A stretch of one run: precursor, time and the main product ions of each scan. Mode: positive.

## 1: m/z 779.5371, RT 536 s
87.0492:45
99.0854:42
103.0434:45
108.0902:61
115.0805:36
117.0959:100
157.1271:61
175.1378:91
186.1287:44
233.1799:52
447.2978:31
693.9966:66
723.4537:28
776.5004:26

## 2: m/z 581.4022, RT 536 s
89.0638:22
101.1000:17
117.0969:52
175.1378:30
299.1437:100
305.1599:17
349.1851:18
371.2447:18
389.2562:32
407.2284:18
447.2952:28
505.3314:35
563.3684:19

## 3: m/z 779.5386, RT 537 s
99.0855:32
108.0912:43
115.0802:41
117.0959:100
137.1101:28
157.1111:47
175.1365:93
186.1270:33
233.1793:43
389.2532:32
433.2429:25
447.2921:37
505.3397:25
693.9952:55

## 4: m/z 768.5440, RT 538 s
117.0960:26
175.1385:22
233.1789:17
375.2002:14
433.2431:24
491.2858:17
549.3277:15
607.3705:16
665.4084:15
723.4503:22
765.5186:46
766.0211:46
766.5146:29
766.8320:100

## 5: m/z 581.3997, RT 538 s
299.1421:100
300.1464:3

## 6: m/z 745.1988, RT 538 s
117.0956:21
157.1270:16
175.1361:21
389.2500:22
409.2659:16
447.2994:14
467.3226:15
505.3329:22
737.4644:15
742.1395:20
742.4772:51
742.8069:15
742.9850:20
743.5062:100

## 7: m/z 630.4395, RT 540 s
87.0483:43
89.0662:57
99.0858:69
117.0943:100
133.0895:44
175.1360:79
331.1053:74
343.1104:52
389.2447:58
418.2383:38
495.2830:42
627.3951:42
628.0673:38
628.4097:78

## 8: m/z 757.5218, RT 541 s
87.0499:36
99.0844:54
117.0954:100
157.1292:37
175.1366:87
186.1239:39
233.1794:85
389.2502:50
505.3382:70
621.3896:38
711.9584:37
737.4770:57
737.8171:53
738.1542:59

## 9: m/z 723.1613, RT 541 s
89.0656:9
99.0862:12
115.0801:14
117.0948:32
133.0890:15
144.0792:6
157.1270:7
175.1366:26
177.1184:7
188.1070:8
663.4464:7
720.4814:11
720.9847:13
721.4918:100

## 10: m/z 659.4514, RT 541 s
87.0494:35
115.0796:30
117.0949:45
133.0901:53
175.1344:44
233.1795:57
389.2508:47
447.2965:100
505.3281:44
563.3777:34
600.3785:29
605.0787:36
621.4224:66
657.7322:35

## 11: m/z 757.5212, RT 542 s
99.0852:22
115.0785:27
117.0607:24
117.0965:100
157.1235:21
175.1380:39
186.1297:31
215.1475:21
447.2601:24
447.2952:37
505.3399:28
711.9590:23
728.5184:23
737.4718:27

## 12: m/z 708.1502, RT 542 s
87.0476:12
99.0871:12
115.0804:10
117.0948:18
133.0919:26
144.0843:14
157.1258:11
166.0968:9
175.1379:12
177.1164:16
670.4634:19
705.4388:13
706.1160:13
706.4722:100

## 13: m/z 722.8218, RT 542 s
87.0494:67
89.0625:33
115.0804:38
117.0967:100
133.0906:28
144.0813:36
157.1251:33
175.1373:55
663.4316:41
663.7791:21
720.4422:22
720.4850:42
720.8014:23
720.9841:31

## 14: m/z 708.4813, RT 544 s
99.0857:18
108.0907:22
117.0957:30
133.0899:23
144.0836:15
166.0926:15
175.1364:34
177.1173:16
649.0983:26
649.4387:20
670.9632:17
705.4517:15
706.4653:100
706.9698:76

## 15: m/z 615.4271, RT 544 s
117.0968:48
133.0908:36
175.1359:44
223.0678:32
285.0151:48
286.0120:45
287.0084:32
299.0656:40
355.0724:65
356.0732:100
357.0715:53
389.2491:35
447.2900:37
505.3373:35

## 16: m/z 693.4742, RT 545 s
89.0652:50
108.0905:57
115.0794:51
117.0946:55
133.0908:83
157.1274:56
175.1383:100
447.2935:52
523.3099:52
563.3767:40
633.1588:48
634.0953:74
639.4029:46
691.4647:62

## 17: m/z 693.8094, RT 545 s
89.0645:60
99.0853:47
117.0957:100
133.0899:86
144.0799:57
157.1264:62
166.0976:59
175.1356:51
411.2482:61
493.2989:51
634.4348:52
634.7646:50
691.4271:49
691.4648:50

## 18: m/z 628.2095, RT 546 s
223.0685:54
225.0470:29
281.0540:15
285.0121:35
299.0645:41
355.0719:100
356.0715:21
357.0707:24
359.0315:21
371.1023:18
624.7373:32
625.0720:49
625.4071:27
625.7385:14

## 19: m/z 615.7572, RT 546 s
117.0962:100
133.0892:43
157.1263:60
175.1355:63
233.1764:70
299.0708:43
331.2147:36
355.0739:53
356.0740:59
357.0720:36
389.2476:61
447.2862:62
505.3372:90
534.3451:38

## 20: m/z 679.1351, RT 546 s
115.0795:57
117.0963:100
133.0893:73
157.1259:57
166.0921:33
175.1394:45
177.1161:42
447.2934:42
563.3742:36
676.1830:36
676.4327:49
676.7672:33
677.0915:36
677.4093:43

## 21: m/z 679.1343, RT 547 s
87.0506:67
89.0641:38
99.0846:47
115.0792:47
117.0959:100
133.0896:64
157.1274:56
166.0963:36
175.1362:44
313.2047:37
391.2308:41
447.2906:35
676.0898:41
676.4361:90

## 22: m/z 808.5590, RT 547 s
87.0500:32
99.0853:32
108.0903:47
117.0955:100
157.1296:32
175.1368:88
186.1288:57
233.1804:57
313.2023:28
389.2536:37
433.2438:34
607.3690:29
756.8303:29
781.4890:33

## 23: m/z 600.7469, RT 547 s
87.0473:76
99.0848:45
115.0816:52
117.0957:69
133.0907:38
157.1244:38
175.1363:66
233.1817:41
305.1616:44
313.1996:38
389.2546:100
421.2495:43
447.2934:65
505.3364:39

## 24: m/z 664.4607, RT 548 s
117.0951:73
133.0900:100
157.1249:63
177.1158:43
233.1776:42
405.2524:44
447.2961:39
609.4140:41
609.7505:43
639.3931:37
661.4118:47
661.7490:82
662.0807:51
662.3950:39

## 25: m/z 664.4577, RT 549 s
87.0496:61
117.0946:100
133.0898:53
157.1266:92
175.1368:59
177.1178:56
389.2448:55
475.3140:45
597.3500:75
609.4131:72
661.4209:90
661.7500:49
662.0803:54
662.4240:56

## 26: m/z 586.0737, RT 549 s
87.0495:16
103.0438:13
115.0793:14
117.0967:23
175.1374:17
221.1453:14
288.1499:18
299.1399:25
301.1579:100
305.1641:13
389.2535:19
447.2937:23
577.3777:13
584.3763:29

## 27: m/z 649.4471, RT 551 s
87.0499:49
99.0843:48
108.0902:32
117.0951:100
133.0904:38
175.1359:55
177.1155:38
389.2553:39
447.2934:41
505.3401:29
563.3677:37
646.7492:31
647.0799:53
647.4210:54

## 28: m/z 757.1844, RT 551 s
117.0961:100
133.0917:44
144.0821:50
157.1279:41
175.1340:41
177.1173:44
233.1788:61
461.7980:40
505.3254:41
563.3837:60
711.9612:38
728.5006:99
728.9982:62
754.2758:37

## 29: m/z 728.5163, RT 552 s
87.0498:38
99.0850:32
115.0798:37
117.0959:100
133.0889:34
157.1264:52
175.1376:91
233.1781:37
389.2484:43
447.2927:86
505.3320:48
563.3763:35
621.4220:51
679.4567:49

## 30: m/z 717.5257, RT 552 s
99.0862:26
115.0796:36
117.0954:87
157.1257:30
175.1367:71
233.1773:33
331.2125:59
389.2527:94
447.2942:100
505.3345:94
563.3757:74
621.4183:73
664.1030:25
679.4570:43

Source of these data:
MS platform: impact
Preparation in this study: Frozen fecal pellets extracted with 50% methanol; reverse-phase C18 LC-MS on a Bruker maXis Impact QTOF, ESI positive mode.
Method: LC-MS C18 positive ESI, maXis Impact
Run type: pooled QC
